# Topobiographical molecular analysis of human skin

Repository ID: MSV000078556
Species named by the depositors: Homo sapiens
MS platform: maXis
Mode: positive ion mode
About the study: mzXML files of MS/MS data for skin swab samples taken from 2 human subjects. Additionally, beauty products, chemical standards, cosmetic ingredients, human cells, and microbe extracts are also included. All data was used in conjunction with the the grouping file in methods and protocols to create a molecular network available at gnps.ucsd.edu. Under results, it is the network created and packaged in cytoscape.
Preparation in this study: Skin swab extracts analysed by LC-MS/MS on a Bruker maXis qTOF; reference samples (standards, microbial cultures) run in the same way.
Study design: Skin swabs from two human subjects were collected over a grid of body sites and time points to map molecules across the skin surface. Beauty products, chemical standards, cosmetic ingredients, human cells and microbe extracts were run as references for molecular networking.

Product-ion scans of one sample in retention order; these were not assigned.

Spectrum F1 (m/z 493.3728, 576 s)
mz_values = [195.1772, 209.1108, 219.1807, 239.1536, 251.1296, 257.0775, 276.1015, 295.0661, 321.8564, 321.9706, 334.0447, 336.8935, 357.1436, 408.2136, 436.3876, 446.3113, 451.2834, 455.3954, 459.4579, 475.5151, 477.1386, 483.8921, 486.7271, 489.4998, 490.3885, 491.2307, 491.2711, 491.3584, 491.4291, 491.7025, 493.3734]
intensity_values = [5, 3, 4, 5, 4, 4, 3, 4, 4, 3, 4, 3, 5, 4, 5, 4, 3, 4, 4, 4, 5, 4, 4, 3, 4, 4, 8, 100, 5, 3, 65]

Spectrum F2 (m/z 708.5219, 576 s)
mz_values = [189.0572, 191.1221, 201.1717, 241.1108, 251.0485, 266.1459, 307.1068, 324.0546, 327.0826, 363.1829, 383.1463, 384.1497, 437.2481, 439.2136, 440.2155, 473.0807, 477.2907, 495.2653, 496.2802, 519.8081, 551.3331, 626.6118, 647.9251, 663.4597, 664.4695, 687.5159, 690.6120, 692.5473, 705.4983, 705.5193, 705.5319, 706.1492, 706.5211, 706.7835, 707.0056, 708.5222]
intensity_values = [25, 19, 21, 21, 21, 20, 22, 20, 62, 22, 46, 35, 21, 66, 41, 20, 24, 26, 21, 22, 24, 24, 20, 100, 41, 26, 31, 24, 45, 29, 42, 25, 21, 23, 21, 81]

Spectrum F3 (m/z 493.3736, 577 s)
mz_values = [118.1112, 120.0886, 133.0882, 151.0785, 166.0977, 192.1133, 193.1484, 255.2407, 270.3211, 283.2561, 293.2956, 304.8002, 305.1476, 323.3353, 327.2310, 343.7364, 356.0168, 377.2155, 424.8600, 433.3681, 434.3292, 441.8183, 449.3840, 453.9534, 455.4209, 456.1385, 474.3794, 488.3959, 490.3143, 491.3626, 491.4953, 493.3740]
intensity_values = [5, 6, 7, 7, 6, 6, 6, 6, 11, 7, 7, 5, 6, 5, 5, 7, 5, 6, 5, 5, 5, 5, 6, 5, 7, 5, 6, 7, 5, 62, 6, 100]

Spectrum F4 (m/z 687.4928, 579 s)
mz_values = [120.0145, 122.9189, 163.0816, 165.9234, 166.8419, 168.0490, 169.0974, 170.1595, 171.0647, 171.1468, 172.0692, 172.1396, 172.1684, 172.9809, 173.0825, 174.0854, 175.1063, 201.0025, 204.1589, 252.2372, 337.2915, 371.2938, 473.1975, 479.1740, 519.2822, 530.2994, 537.4009, 537.9114, 538.4036, 539.3990, 581.4319, 640.1720, 640.3934, 641.3955, 685.4448, 685.9753]
intensity_values = [4, 3, 4, 3, 3, 4, 3, 4, 4, 3, 3, 3, 4, 3, 100, 8, 4, 3, 3, 4, 4, 3, 3, 4, 3, 3, 28, 3, 7, 5, 3, 3, 4, 3, 29, 3]

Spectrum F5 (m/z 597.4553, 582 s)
mz_values = [124.0902, 129.1098, 199.0895, 243.1317, 248.1411, 250.9910, 255.2375, 276.1246, 288.2152, 295.1960, 311.2265, 338.3553, 378.0581, 379.0875, 383.9046, 429.1427, 468.3641, 474.2668, 476.8085, 478.2167, 494.3922, 494.7593, 537.4003, 538.4147, 550.4199, 579.4966, 594.3472, 594.4902, 594.5363, 594.9001, 594.9341, 595.3853, 595.4446, 595.4969, 595.5406, 597.4570]
intensity_values = [36, 10, 14, 10, 12, 10, 13, 10, 12, 9, 11, 10, 9, 12, 11, 12, 10, 9, 15, 11, 10, 10, 35, 10, 12, 9, 10, 12, 12, 12, 11, 9, 9, 9, 12, 100]

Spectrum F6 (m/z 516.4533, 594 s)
mz_values = [109.0989, 133.1089, 149.0999, 151.0772, 159.1182, 165.0954, 179.1087, 190.8884, 195.1067, 202.1292, 205.1244, 206.1280, 207.1046, 219.1071, 221.1174, 223.2037, 247.1391, 249.0254, 250.1268, 254.2851, 263.1344, 271.1598, 318.9655, 331.1646, 431.3937, 432.4011, 471.3882, 473.4071, 473.5541, 474.0070, 474.4098, 475.4091, 513.3572, 513.6276, 514.4385, 516.4503]
intensity_values = [5, 5, 7, 14, 5, 18, 5, 5, 9, 5, 21, 9, 22, 5, 5, 5, 13, 5, 5, 5, 8, 5, 6, 5, 15, 5, 14, 100, 5, 5, 35, 16, 5, 6, 6, 23]

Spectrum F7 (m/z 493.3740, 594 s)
mz_values = [135.0897, 163.1527, 176.1158, 197.0824, 200.0927, 207.1102, 208.1168, 210.0033, 221.1166, 227.2063, 247.1364, 248.0440, 312.8744, 325.0722, 338.3224, 340.9799, 347.1447, 351.4195, 365.0616, 365.3429, 378.3482, 381.1660, 383.6708, 395.2656, 405.0891, 414.2475, 417.2729, 428.3766, 438.9300, 473.4009, 474.4077, 475.4058, 483.9227, 491.2723, 491.3586, 493.3745]
intensity_values = [3, 3, 2, 3, 3, 3, 3, 2, 3, 3, 3, 3, 3, 3, 3, 3, 3, 2, 3, 3, 3, 3, 3, 3, 2, 3, 3, 3, 3, 9, 8, 3, 3, 3, 14, 100]

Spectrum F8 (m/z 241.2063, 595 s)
mz_values = [128.0048, 138.9849, 144.0051, 173.1327, 183.1773, 195.1272, 208.0250, 221.1226, 225.1513, 226.1911, 231.8830, 232.8138, 234.7510, 239.1519, 241.2082]
intensity_values = [11, 17, 14, 15, 6, 29, 16, 17, 17, 16, 14, 7, 10, 10, 100]

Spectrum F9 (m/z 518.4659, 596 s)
mz_values = [130.1424, 133.0928, 151.0809, 157.1099, 175.0774, 177.0965, 190.1390, 205.1234, 206.1331, 214.1161, 221.1403, 249.1290, 265.2608, 267.1137, 271.9464, 275.1736, 283.1725, 307.1068, 372.8821, 383.2074, 403.0980, 428.3766, 440.2269, 458.2181, 471.3519, 471.3900, 473.4063, 474.4078, 475.4120, 478.8388, 494.8743, 498.1317, 501.1371, 503.3034, 516.3398, 516.4436]
intensity_values = [18, 16, 16, 17, 18, 16, 19, 28, 19, 18, 20, 19, 17, 21, 16, 18, 19, 16, 16, 16, 18, 18, 17, 18, 18, 19, 38, 100, 18, 16, 18, 16, 18, 17, 20, 23]
